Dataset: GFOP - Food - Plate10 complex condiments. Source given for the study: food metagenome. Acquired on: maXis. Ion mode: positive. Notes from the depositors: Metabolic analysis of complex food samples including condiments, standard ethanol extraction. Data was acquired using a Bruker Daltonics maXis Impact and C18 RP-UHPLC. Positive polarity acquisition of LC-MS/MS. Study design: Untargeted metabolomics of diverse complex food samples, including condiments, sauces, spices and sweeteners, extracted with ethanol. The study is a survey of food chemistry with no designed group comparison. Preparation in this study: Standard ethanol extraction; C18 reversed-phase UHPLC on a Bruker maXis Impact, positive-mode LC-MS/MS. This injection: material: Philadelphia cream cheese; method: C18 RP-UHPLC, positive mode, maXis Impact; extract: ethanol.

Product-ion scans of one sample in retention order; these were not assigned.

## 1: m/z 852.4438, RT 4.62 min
(120.0825) 34
(159.1155) 21
(183.1532) 17
(187.1109) 29
(188.0750) 21
(212.1424) 21
(226.1222) 20
(231.1745) 21
(245.1292) 21
(274.1249) 16
(278.1553) 23
(295.1474) 27
(295.1825) 16
(296.1681) 28
(313.1560) 22
(323.1763) 57
(367.2432) 16
(392.2008) 100
(393.2041) 33
(395.2335) 25
(410.2105) 52
(491.2703) 31
(516.7366) 35
(526.2804) 29
(621.8038) 49
(622.3064) 26
(622.8107) 22
(640.3780) 91
(641.3774) 32
(670.2854) 27
(670.3313) 17
(673.3499) 29
(769.3840) 21
(809.9183) 19
(818.9133) 31
(819.4205) 25

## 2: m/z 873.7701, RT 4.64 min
(70.0676) 12
(141.1040) 7
(159.0950) 17
(169.0998) 8
(183.1529) 55
(184.1559) 8
(188.0744) 86
(189.0768) 9
(205.1012) 56
(206.1037) 8
(211.1481) 45
(212.1068) 25
(256.1339) 6
(318.1881) 20
(403.2070) 7
(408.2085) 8
(415.2430) 100
(416.2460) 26
(419.2014) 7
(465.2297) 9
(490.2397) 6
(513.7576) 9
(534.2304) 17
(546.2855) 7
(556.3035) 9
(570.3032) 6
(587.2565) 7
(605.2693) 29
(606.2703) 10
(647.3169) 11
(690.3583) 17
(691.3610) 6
(700.3423) 9
(718.3542) 58
(719.3563) 24
(720.3587) 7

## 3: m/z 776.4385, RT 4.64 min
(169.1367) 5
(197.1314) 7
(230.1179) 20
(245.1183) 100
(246.1227) 13
(296.2035) 14
(298.1804) 5
(331.1667) 13
(342.1887) 7
(355.1691) 7
(395.2713) 7
(397.2521) 5
(427.2749) 7
(430.2391) 5
(455.2737) 12
(472.3024) 6
(486.2773) 4
(496.3249) 6
(527.2932) 5
(555.3391) 5
(583.3350) 32
(584.3352) 11
(608.3514) 5
(626.3604) 10
(627.3680) 4
(707.4260) 10
(708.4164) 7
(725.4305) 20
(726.4355) 8

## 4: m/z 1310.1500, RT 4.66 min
(169.0996) 2
(183.1528) 3
(211.1483) 7
(256.1338) 2
(318.1881) 3
(403.2065) 2
(415.2422) 35
(416.2450) 9
(419.1996) 2
(490.2392) 2
(534.2294) 6
(546.2847) 5
(547.2875) 2
(587.2573) 3
(605.2685) 15
(606.2705) 5
(647.3191) 4
(690.3585) 10
(691.3639) 4
(700.3426) 5
(718.3541) 28
(719.3584) 10
(720.3602) 2
(929.4531) 5
(930.4542) 2
(951.4791) 2
(1102.5309) 3
(1103.0339) 3
(1103.5337) 2
(1139.5868) 3
(1207.6074) 3
(1208.1046) 3
(1208.6101) 2
(1301.1437) 2
(1301.6365) 2
(1310.1489) 100

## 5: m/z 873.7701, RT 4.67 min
(70.0681) 10
(141.1058) 10
(146.0631) 12
(159.0941) 18
(169.1003) 8
(183.1539) 59
(188.0748) 80
(189.0775) 13
(205.1008) 57
(206.1042) 9
(211.1493) 50
(212.1074) 26
(244.1349) 27
(256.1337) 8
(268.1704) 6
(300.1979) 10
(318.1872) 17
(326.2126) 10
(403.2052) 7
(415.2437) 100
(416.2456) 27
(465.2317) 8
(513.7571) 11
(534.2316) 13
(546.2893) 7
(556.3049) 7
(570.3005) 7
(605.2677) 28
(606.2729) 8
(647.3215) 10
(690.3618) 14
(691.3640) 10
(700.3430) 8
(718.3561) 53
(719.3592) 26
(720.3660) 7

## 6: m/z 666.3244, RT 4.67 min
(113.0253) 19
(117.0718) 9
(119.0877) 9
(129.0714) 11
(131.0878) 19
(139.0433) 13
(143.0880) 11
(145.1048) 15
(146.0849) 11
(147.0461) 11
(155.0876) 11
(157.1039) 26
(159.1198) 15
(173.0998) 12
(173.1367) 26
(181.0534) 11
(183.1204) 17
(185.1374) 10
(201.1317) 10
(209.1360) 10
(223.1510) 9
(225.1322) 24
(243.1433) 24
(251.1472) 15
(253.1264) 14
(277.0774) 14
(321.1539) 14
(339.1652) 19
(423.2241) 14
(431.1961) 22
(449.2049) 73
(450.2099) 22
(467.2161) 100
(468.2180) 33
(485.2287) 19
(622.0414) 29

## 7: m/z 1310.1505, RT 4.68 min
(169.1006) 3
(183.1521) 6
(211.1489) 14
(212.1505) 3
(256.1335) 3
(314.1553) 3
(318.1855) 3
(326.2135) 17
(403.2038) 4
(415.2416) 62
(416.2430) 15
(419.1964) 3
(422.2492) 3
(490.2422) 3
(534.2283) 7
(546.2868) 9
(569.2499) 3
(587.2552) 5
(605.2683) 20
(606.2736) 8
(647.3181) 6
(690.3613) 12
(691.3683) 4
(700.3423) 9
(718.3558) 40
(719.3541) 15
(720.3575) 5
(929.4580) 6
(950.9794) 4
(1102.5328) 4
(1103.0349) 5
(1104.0283) 3
(1139.5955) 3
(1208.0927) 5
(1208.5970) 3
(1310.1510) 100

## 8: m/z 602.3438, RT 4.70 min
(84.0471) 6
(86.0985) 23
(101.0731) 21
(120.0831) 100
(121.0867) 10
(132.1052) 11
(183.1529) 6
(188.0974) 6
(191.1217) 8
(200.1088) 6
(202.0969) 6
(219.1169) 8
(233.1697) 18
(245.1912) 37
(246.1952) 5
(251.1249) 8
(255.1149) 7
(261.1659) 9
(272.1416) 13
(293.1685) 31
(307.1676) 19
(307.6693) 6
(315.6805) 9
(339.2115) 7
(371.1972) 58
(371.6990) 24
(372.1984) 6
(375.1910) 9
(386.1572) 5
(403.1849) 45
(404.1865) 11
(406.7163) 45
(407.2183) 23
(407.7189) 8
(585.3297) 27
(586.3329) 6

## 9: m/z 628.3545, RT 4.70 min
(70.0678) 8
(72.0834) 13
(104.0546) 9
(120.0819) 15
(133.0344) 16
(150.0606) 52
(171.1528) 44
(195.1181) 8
(199.1118) 24
(199.1478) 24
(217.1391) 9
(227.1079) 55
(228.1130) 7
(245.1337) 20
(249.1328) 29
(292.1703) 13
(326.1779) 18
(340.7006) 7
(342.1890) 29
(343.1922) 7
(358.2183) 13
(359.2204) 7
(405.2220) 13
(427.2807) 18
(455.2740) 48
(456.2767) 13
(472.3009) 18
(473.3022) 8
(475.2323) 22
(476.2395) 7
(486.2827) 10
(555.3411) 16
(556.3480) 6
(583.3366) 100
(584.3395) 40
(585.3442) 8

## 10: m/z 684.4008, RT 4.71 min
(70.0677) 6
(86.0983) 8
(130.0527) 14
(147.0797) 23
(183.1530) 69
(184.1561) 9
(211.1486) 100
(212.1521) 10
(217.1379) 36
(231.1752) 31
(243.1411) 5
(245.1339) 63
(246.1384) 8
(260.1654) 13
(296.2372) 5
(324.2352) 47
(325.2372) 7
(326.2162) 7
(342.1876) 32
(343.1909) 5
(358.2200) 11
(359.1801) 5
(427.2820) 9
(441.3164) 88
(442.2581) 8
(442.3197) 18
(455.2742) 35
(456.2784) 9
(470.3081) 7
(471.3043) 6
(472.2661) 9
(540.3630) 5
(568.3611) 20
(569.3662) 7
(588.3862) 11
(682.4102) 9

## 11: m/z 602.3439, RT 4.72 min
(84.0462) 7
(86.0986) 30
(101.0731) 22
(120.0834) 100
(121.0865) 9
(132.1046) 7
(147.0788) 6
(183.1518) 7
(188.0981) 7
(191.1205) 7
(200.1067) 6
(202.0967) 9
(219.1161) 7
(233.1694) 14
(245.1909) 34
(246.1954) 6
(251.1243) 6
(255.1140) 9
(272.1420) 16
(293.1688) 27
(307.1657) 18
(315.6791) 8
(339.2105) 8
(371.1973) 44
(371.6988) 18
(372.1974) 7
(375.1886) 7
(386.1587) 6
(403.1845) 47
(404.1867) 13
(406.7169) 32
(407.2181) 15
(407.7192) 6
(500.2438) 7
(585.3290) 25
(586.3311) 7

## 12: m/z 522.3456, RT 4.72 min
(70.0677) 6
(84.0461) 5
(86.0989) 15
(110.0737) 11
(130.0523) 62
(131.0568) 4
(147.0792) 83
(148.0812) 7
(166.0648) 20
(183.1532) 33
(211.1480) 46
(212.1507) 5
(223.1598) 24
(234.1290) 21
(243.1393) 6
(251.1554) 100
(252.1575) 20
(260.1664) 28
(261.1419) 6
(261.1677) 4
(279.1515) 8
(308.2026) 12
(324.2364) 14
(336.2232) 7
(364.2421) 84
(365.2440) 19
(376.2065) 27
(377.2089) 7
(393.2946) 6
(421.2909) 14
(422.2925) 4
(432.3051) 5
(461.2970) 12
(470.3065) 6

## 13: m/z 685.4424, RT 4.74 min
(86.0988) 35
(101.0720) 11
(120.0835) 88
(136.0783) 23
(165.0582) 18
(182.0854) 35
(183.1518) 26
(199.1848) 20
(211.1482) 32
(217.1376) 14
(227.1792) 17
(233.1701) 11
(245.1327) 21
(272.1421) 12
(293.1683) 23
(295.1724) 60
(296.1752) 11
(307.1660) 23
(324.2344) 14
(332.2039) 11
(371.1967) 100
(371.6974) 39
(372.1984) 13
(403.1824) 25
(406.7157) 94
(407.2177) 47
(407.7187) 13
(441.3161) 23
(455.2738) 10
(480.2522) 52
(480.7538) 22
(536.7958) 26
(537.2972) 12
(613.3256) 60
(614.3295) 18
(685.4420) 17

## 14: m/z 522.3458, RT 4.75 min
(70.0677) 7
(84.0469) 6
(86.0987) 13
(110.0738) 12
(130.0527) 58
(147.0798) 70
(148.0829) 6
(166.0648) 20
(178.1378) 5
(183.1533) 33
(184.1571) 4
(211.1489) 41
(212.1512) 6
(223.1607) 22
(234.1292) 20
(243.1392) 5
(251.1560) 100
(252.1588) 16
(260.1662) 21
(261.1398) 6
(279.1513) 6
(308.2032) 11
(324.2351) 12
(336.2231) 6
(364.2426) 69
(365.2453) 14
(376.2064) 29
(377.2090) 6
(421.2897) 12
(432.3066) 4
(433.3033) 4
(461.2977) 10
(470.3087) 5

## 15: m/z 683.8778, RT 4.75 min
(86.0987) 36
(101.0731) 15
(120.0832) 95
(121.0868) 10
(136.0785) 23
(165.0582) 15
(182.0852) 31
(183.1530) 7
(191.1218) 7
(199.1851) 18
(219.1174) 9
(227.1807) 12
(233.1698) 8
(261.1650) 8
(272.1418) 12
(293.1695) 27
(295.1715) 59
(296.1759) 11
(307.1665) 20
(307.6700) 8
(315.6796) 10
(371.1982) 100
(371.6991) 39
(372.1996) 15
(403.1856) 29
(406.7173) 93
(407.2185) 45
(407.7192) 14
(480.2531) 39
(480.7547) 24
(481.2533) 8
(536.7950) 22
(537.2966) 14
(585.3298) 12
(613.3259) 55
(614.3293) 18

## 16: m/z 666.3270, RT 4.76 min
(113.0260) 22
(117.0721) 28
(119.0887) 28
(129.0712) 36
(131.0880) 53
(135.0474) 27
(139.0420) 65
(143.0894) 29
(145.1044) 36
(146.0829) 37
(155.0891) 23
(157.0531) 24
(157.1051) 76
(159.1196) 52
(173.1366) 29
(181.0546) 30
(183.1209) 54
(201.1320) 41
(207.0724) 33
(207.1218) 38
(225.0820) 24
(225.1321) 45
(243.1429) 70
(251.1438) 28
(253.1282) 33
(277.0777) 61
(295.0891) 24
(423.2275) 24
(431.1950) 24
(449.2079) 65
(450.2120) 22
(467.2166) 67
(468.2219) 31
(485.2285) 83
(486.2321) 23
(622.0430) 100

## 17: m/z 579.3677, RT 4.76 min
(70.0676) 4
(86.0985) 13
(110.0737) 24
(120.0830) 6
(130.0527) 47
(147.0795) 89
(148.0830) 6
(183.1539) 22
(200.1440) 5
(211.1488) 24
(223.1618) 10
(233.1470) 4
(243.1384) 4
(251.1556) 19
(260.1662) 37
(261.1675) 4
(267.1551) 10
(295.1504) 8
(324.2347) 10
(330.7193) 5
(337.2057) 5
(347.1908) 21
(348.1812) 6
(365.2015) 100
(366.2036) 27
(392.2396) 9
(393.2455) 19
(393.7504) 9
(421.2899) 4
(450.2903) 8
(461.2935) 6
(470.3077) 8
(478.2892) 62
(479.2914) 14
(489.2955) 7
(575.3417) 13

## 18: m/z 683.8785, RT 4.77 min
(86.0990) 47
(101.0736) 20
(120.0836) 100
(121.0863) 11
(136.0786) 22
(165.0586) 14
(182.0854) 34
(191.1232) 8
(199.1851) 17
(219.1187) 9
(227.1809) 12
(233.1702) 7
(261.1655) 8
(272.1410) 13
(293.1701) 28
(295.1719) 51
(296.1738) 8
(307.1672) 19
(307.6688) 7
(315.6812) 10
(339.2108) 8
(371.1982) 85
(371.6999) 38
(372.1996) 13
(403.1857) 34
(404.1880) 7
(406.7173) 71
(407.2188) 37
(407.7184) 13
(480.2530) 30
(480.7539) 18
(536.7963) 16
(537.2985) 10
(585.3311) 14
(613.3271) 55
(614.3288) 16

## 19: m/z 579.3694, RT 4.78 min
(70.0674) 8
(84.0485) 5
(86.0995) 11
(110.0739) 30
(120.0838) 6
(130.0527) 46
(138.0689) 6
(147.0801) 84
(148.0843) 6
(183.1542) 18
(200.1434) 6
(211.1489) 26
(223.1605) 8
(233.1457) 6
(251.1567) 20
(260.1658) 29
(267.1564) 5
(279.1517) 5
(288.1753) 6
(295.1526) 10
(324.2380) 6
(330.7236) 6
(347.1911) 25
(348.1772) 7
(365.2016) 100
(366.2054) 21
(392.2379) 8
(393.2472) 16
(393.7466) 9
(450.2903) 11
(461.2986) 8
(470.3048) 10
(478.2899) 56
(479.2926) 16
(489.2923) 7
(575.3452) 11

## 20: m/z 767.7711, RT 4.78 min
(136.0800) 4
(173.1324) 13
(201.1286) 29
(217.1395) 7
(226.1252) 5
(229.1599) 46
(230.1635) 7
(245.1340) 5
(300.1982) 23
(326.2151) 100
(327.2183) 21
(340.1700) 13
(453.2562) 4

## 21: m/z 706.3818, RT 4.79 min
(70.0676) 6
(72.0826) 5
(86.0983) 8
(120.0832) 5
(136.0807) 10
(146.0851) 5
(155.0854) 10
(183.1532) 10
(213.0923) 14
(217.1348) 6
(230.1188) 100
(231.1211) 11
(245.1344) 12
(252.1393) 13
(266.1547) 4
(294.1521) 9
(312.1645) 15
(313.1624) 5
(337.2308) 33
(338.2364) 13
(365.2262) 39
(366.2308) 7
(383.2387) 30
(384.2399) 6
(399.2168) 8
(411.2334) 43
(412.2391) 11
(512.2928) 4
(574.3002) 12
(575.3022) 4
(581.3567) 5
(594.3414) 18
(595.3361) 8
(609.3510) 12
(610.3577) 6
(703.3494) 4

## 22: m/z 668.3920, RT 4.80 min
(139.0428) 4
(157.1051) 4
(217.1396) 5
(243.1431) 5
(245.1192) 100
(246.1228) 13
(467.2187) 7
(485.2307) 4
(622.0414) 7

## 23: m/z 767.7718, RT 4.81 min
(136.0783) 5
(173.1323) 13
(201.1280) 25
(217.1381) 7
(226.1241) 8
(229.1597) 37
(230.1613) 6
(235.1485) 4
(300.1994) 21
(301.2028) 4
(326.2155) 100
(327.2178) 20
(328.2201) 4
(340.1723) 13
(453.2618) 6
(463.2690) 6

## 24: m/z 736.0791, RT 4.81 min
(70.0675) 17
(86.0987) 52
(118.0889) 14
(136.0789) 14
(169.1369) 16
(183.1537) 28
(211.1501) 23
(229.1613) 36
(231.1761) 100
(232.1775) 18
(246.1172) 20
(259.1143) 15
(276.1059) 17
(289.1224) 13
(292.1357) 13
(326.2162) 51
(342.1534) 21
(370.1484) 25
(372.1663) 20
(382.1437) 16
(400.1600) 34
(441.3199) 19
(499.1929) 53
(500.1991) 15
(501.2087) 16
(510.8100) 13
(511.1968) 23
(529.2067) 53
(530.2119) 23
(547.2130) 14
(615.8843) 12
(638.3478) 13
(683.4194) 13
(695.3209) 19
(711.4035) 20
(725.3315) 15

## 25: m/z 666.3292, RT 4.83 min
(117.0732) 16
(119.0887) 13
(129.0726) 18
(131.0889) 25
(135.0476) 12
(137.0633) 14
(139.0426) 39
(143.0890) 17
(145.1048) 23
(155.0882) 14
(157.0542) 13
(157.1053) 37
(159.1209) 25
(169.1042) 10
(173.1369) 20
(181.1062) 11
(183.1212) 29
(197.1377) 11
(201.1328) 23
(207.0710) 12
(207.1221) 10
(225.0825) 13
(225.1333) 18
(243.1441) 44
(245.1196) 100
(246.1230) 11
(251.1489) 11
(253.1296) 17
(277.0780) 15
(431.1977) 10
(449.2082) 19
(467.2187) 32
(468.2225) 11
(485.2299) 36
(486.2333) 10
(503.2399) 17

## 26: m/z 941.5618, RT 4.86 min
(136.0794) 26
(169.1381) 8
(181.1023) 16
(197.1340) 8
(211.1503) 8
(231.1769) 11
(258.1152) 6
(275.1101) 8
(292.1375) 52
(293.1406) 9
(310.2217) 6
(324.2374) 6
(421.1839) 47
(422.1865) 10
(441.3196) 20
(442.3218) 5
(615.8887) 9
(616.3893) 6
(617.3107) 11
(672.4310) 6
(730.3970) 16
(730.9731) 18
(731.4004) 7
(731.4740) 15
(731.9752) 7
(769.4307) 5
(787.4198) 7
(795.4956) 7
(795.9969) 6
(825.9765) 16
(826.4771) 15
(826.9785) 8
(882.5189) 12
(883.0203) 13
(883.5229) 7
(941.5615) 100

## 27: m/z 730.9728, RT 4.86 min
(70.0680) 10
(86.0992) 10
(169.1381) 100
(170.1410) 11
(183.1544) 14
(197.1338) 78
(198.1380) 10
(211.1494) 14
(231.1769) 22
(310.2210) 16
(311.2229) 4
(324.2387) 7
(367.2446) 10
(388.7536) 6
(441.3197) 11
(461.2807) 8
(496.8194) 6
(510.8173) 25
(511.3192) 15
(511.8187) 6
(545.3447) 4
(559.3447) 29
(559.8462) 23
(560.3483) 9
(601.8904) 8
(602.3902) 6
(615.8889) 31
(616.3896) 27
(616.8916) 11
(672.4307) 18
(672.9317) 17
(673.4334) 6
(730.9728) 46

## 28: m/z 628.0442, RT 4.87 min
(70.0684) 12
(86.0992) 33
(118.0896) 10
(136.0793) 100
(137.0827) 8
(155.0860) 5
(169.1385) 27
(181.1024) 54
(182.1053) 6
(183.1543) 14
(197.1341) 21
(211.1489) 9
(230.1203) 5
(231.1768) 38
(232.1796) 6
(258.0851) 6
(258.1157) 14
(264.1412) 10
(275.1104) 18
(280.1732) 5
(292.1371) 78
(293.1400) 13
(310.2210) 7
(326.1797) 6
(367.2439) 5
(404.1573) 6
(421.1840) 40
(422.1875) 8
(510.8162) 9
(511.3176) 6
(518.2388) 6
(598.8417) 7
(599.3428) 6
(617.3080) 10

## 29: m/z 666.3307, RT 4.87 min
(107.0888) 10
(113.0268) 13
(117.0725) 13
(119.0894) 16
(129.0739) 18
(131.0889) 30
(137.0628) 17
(139.0419) 40
(143.0883) 15
(145.1044) 18
(155.0893) 13
(157.0544) 14
(157.1059) 36
(159.1203) 19
(173.1366) 21
(183.1215) 30
(185.1368) 13
(197.1371) 11
(201.1331) 31
(207.0728) 13
(207.1208) 17
(209.1395) 12
(225.0853) 12
(225.1325) 14
(243.1442) 35
(245.1198) 100
(246.1245) 15
(251.1028) 13
(253.1296) 15
(277.0768) 13
(295.0882) 11
(449.2051) 25
(467.2195) 27
(485.2314) 28
(503.2426) 22
(622.0479) 38

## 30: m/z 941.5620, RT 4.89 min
(136.0795) 32
(169.1386) 9
(181.1023) 21
(183.1544) 6
(197.1339) 11
(211.1504) 10
(231.1769) 13
(258.1153) 9
(264.1416) 6
(275.1105) 10
(292.1378) 63
(293.1407) 10
(310.2222) 7
(324.2371) 7
(421.1837) 54
(422.1871) 11
(441.3204) 23
(615.8875) 11
(616.3907) 8
(617.3101) 12
(672.4319) 7
(730.3972) 18
(730.9729) 20
(731.4025) 8
(731.4741) 17
(731.9755) 8
(769.4333) 7
(787.4210) 7
(795.4958) 8
(825.9757) 17
(826.4776) 16
(826.9786) 8
(882.5198) 14
(883.0220) 13
(883.5219) 8
(941.5619) 100

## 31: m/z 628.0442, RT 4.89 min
(70.0682) 14
(86.0992) 31
(118.0889) 11
(136.0793) 100
(137.0818) 11
(155.0865) 5
(169.1383) 29
(181.1023) 60
(182.1050) 6
(183.1548) 12
(197.1341) 18
(211.1506) 9
(227.1094) 5
(230.1207) 7
(231.1766) 36
(232.1789) 6
(258.0831) 6
(258.1163) 15
(264.1426) 12
(275.1093) 18
(280.1742) 6
(292.1376) 83
(293.1407) 13
(310.2217) 7
(326.1811) 4
(367.2425) 5
(404.1566) 6
(421.1846) 39
(422.1871) 8
(496.8217) 4
(510.8182) 9
(511.3193) 8
(518.2410) 5
(598.8445) 5
(615.8842) 5
(617.3092) 9

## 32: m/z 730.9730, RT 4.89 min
(70.0677) 10
(86.0993) 11
(169.1384) 100
(170.1397) 14
(183.1548) 19
(197.1344) 81
(198.1379) 10
(211.1522) 15
(230.1181) 8
(231.1768) 21
(310.2204) 20
(324.2393) 5
(367.2430) 13
(388.7567) 7
(404.7380) 5
(423.2862) 5
(441.3200) 15
(461.2827) 10
(496.8204) 8
(510.8165) 29
(511.3199) 19
(511.8301) 7
(559.3472) 32
(559.8442) 27
(560.3447) 9
(601.8924) 6
(602.3912) 7
(615.8894) 31
(616.3897) 24
(616.8926) 7
(617.3825) 6
(658.4455) 5
(672.4348) 14
(672.9325) 17
(673.4344) 11
(730.9712) 43

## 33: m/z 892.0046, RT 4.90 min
(197.1338) 14
(199.1128) 13
(227.1090) 49
(230.1201) 32
(249.1336) 14
(296.2053) 31
(298.1852) 12
(326.1803) 36
(327.1830) 8
(331.1708) 32
(342.1905) 10
(395.2762) 24
(397.2567) 12
(430.2422) 11
(455.2788) 18
(472.3047) 8
(475.2353) 78
(476.2384) 19
(477.2357) 7
(496.3272) 15
(527.2964) 14
(555.3455) 9
(583.3402) 70
(584.3425) 23
(608.3569) 14
(624.3881) 7
(626.3677) 36
(627.3707) 12
(682.4118) 8
(697.4431) 8
(707.4279) 39
(708.4261) 18
(725.4387) 100
(726.4415) 41
(727.4436) 11
(809.4408) 13

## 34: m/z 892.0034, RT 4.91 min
(169.1381) 8
(197.1335) 18
(199.1130) 16
(227.1088) 60
(230.1196) 38
(249.1335) 16
(296.2051) 38
(298.1846) 15
(326.1801) 41
(327.1827) 8
(331.1703) 36
(342.1913) 13
(395.2763) 26
(397.2555) 15
(430.2415) 13
(455.2782) 23
(472.3051) 10
(475.2353) 82
(476.2383) 20
(486.2847) 8
(496.3267) 18
(527.2972) 15
(555.3439) 11
(583.3395) 80
(584.3419) 28
(608.3563) 15
(624.3874) 9
(626.3679) 40
(627.3702) 12
(682.4116) 9
(707.4280) 41
(708.4265) 20
(725.4387) 100
(726.4410) 40
(727.4441) 10
(809.4399) 14

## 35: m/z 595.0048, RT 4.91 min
(70.0679) 22
(72.0839) 18
(104.0566) 14
(119.0850) 20
(120.0846) 29
(133.0345) 26
(150.0626) 78
(169.1384) 40
(195.1201) 15
(197.1326) 65
(199.1134) 60
(202.1267) 16
(217.1394) 31
(227.1086) 70
(230.1190) 99
(245.1351) 57
(249.1340) 30
(296.2033) 67
(297.2099) 15
(298.1833) 34
(326.1798) 22
(331.1704) 56
(342.1901) 47
(358.2231) 29
(395.2751) 20
(397.2512) 17
(427.2795) 24
(455.2775) 65
(456.2822) 17
(472.3060) 28
(486.2789) 16
(509.2880) 16
(527.2928) 37
(555.3411) 18
(583.3401) 100
(584.3476) 42

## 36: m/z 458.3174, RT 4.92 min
(70.0664) 6
(86.0983) 16
(110.0746) 21
(132.1032) 7
(166.0659) 20
(183.1532) 18
(211.1497) 13
(217.1575) 4
(218.1591) 8
(223.1600) 24
(233.1457) 7
(234.1308) 18
(251.1569) 100
(252.1599) 13
(261.1396) 11
(279.1508) 6
(308.2063) 5
(319.2263) 7
(324.2348) 6
(342.2509) 9
(346.2339) 5
(364.2435) 70
(365.2494) 14
(366.2517) 4
(376.2088) 42
(377.2047) 11
(432.3102) 7

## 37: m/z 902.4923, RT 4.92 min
(169.1381) 14
(197.1335) 24
(199.1131) 17
(227.1087) 51
(230.1196) 85
(244.1372) 9
(249.1329) 19
(296.2059) 43
(297.2084) 9
(298.1851) 17
(326.1789) 36
(331.1708) 69
(341.1913) 23
(342.1935) 14
(395.2764) 24
(397.2552) 16
(430.2414) 13
(455.2749) 15
(475.2351) 82
(476.2370) 20
(496.3279) 17
(527.2962) 20
(583.3400) 49
(584.3442) 20
(608.3583) 17
(626.3692) 40
(627.3724) 13
(707.4279) 37
(708.4298) 18
(725.4401) 100
(726.4422) 40
(727.4441) 9
(737.4146) 12
(737.9130) 10
(809.4436) 10
(902.4943) 30

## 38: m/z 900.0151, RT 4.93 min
(119.0845) 12
(169.1375) 12
(197.1344) 24
(199.1136) 14
(227.1092) 53
(230.1198) 100
(244.1361) 18
(249.1340) 18
(296.2050) 52
(298.1841) 19
(326.1806) 40
(331.1705) 76
(341.1916) 54
(342.1917) 19
(395.2782) 33
(397.2578) 20
(430.2407) 11
(455.2801) 11
(475.2352) 88
(476.2368) 23
(496.3288) 16
(527.2947) 17
(583.3401) 63
(584.3418) 18
(608.3553) 16
(626.3652) 36
(627.3682) 15
(707.4269) 36
(708.4247) 20
(714.9017) 12
(715.3998) 11
(725.4385) 93
(726.4407) 39
(737.4123) 11
(737.9148) 10
(809.4428) 12

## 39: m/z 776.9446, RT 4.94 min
(150.0625) 13
(166.0579) 8
(197.1324) 11
(199.1127) 39
(200.1421) 12
(227.1085) 100
(228.1110) 13
(242.1564) 12
(249.1334) 20
(296.2052) 12
(297.1952) 12
(298.1840) 50
(326.1793) 52
(327.1821) 13
(342.1902) 26
(345.7212) 13
(369.2621) 11
(395.2744) 8
(397.2556) 61
(398.2566) 14
(427.2821) 8
(455.2786) 28
(468.3324) 11
(472.3022) 11
(475.2342) 72
(475.7968) 9
(476.2359) 16
(476.3045) 10
(477.2351) 8
(478.3167) 10
(496.3262) 61
(497.3311) 17
(555.3460) 8
(583.3405) 59
(584.3439) 27
(593.3801) 11

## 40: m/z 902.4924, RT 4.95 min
(120.0830) 8
(147.0798) 5
(197.1334) 5
(227.1082) 12
(230.1199) 20
(234.1300) 5
(244.1357) 34
(245.1364) 9
(251.1570) 5
(278.1573) 7
(296.1683) 5
(296.2062) 9
(298.1880) 4
(326.1785) 8
(331.1728) 15
(341.1910) 100
(342.1945) 17
(359.1823) 5
(364.2452) 5
(395.2397) 6
(395.2725) 5
(442.2543) 7
(472.2705) 6
(475.2337) 15
(476.2403) 4
(488.2664) 5
(526.2816) 6
(583.3383) 11
(584.3386) 4
(626.3664) 9
(707.4261) 6
(725.4377) 17
(726.4411) 7
(902.4972) 4
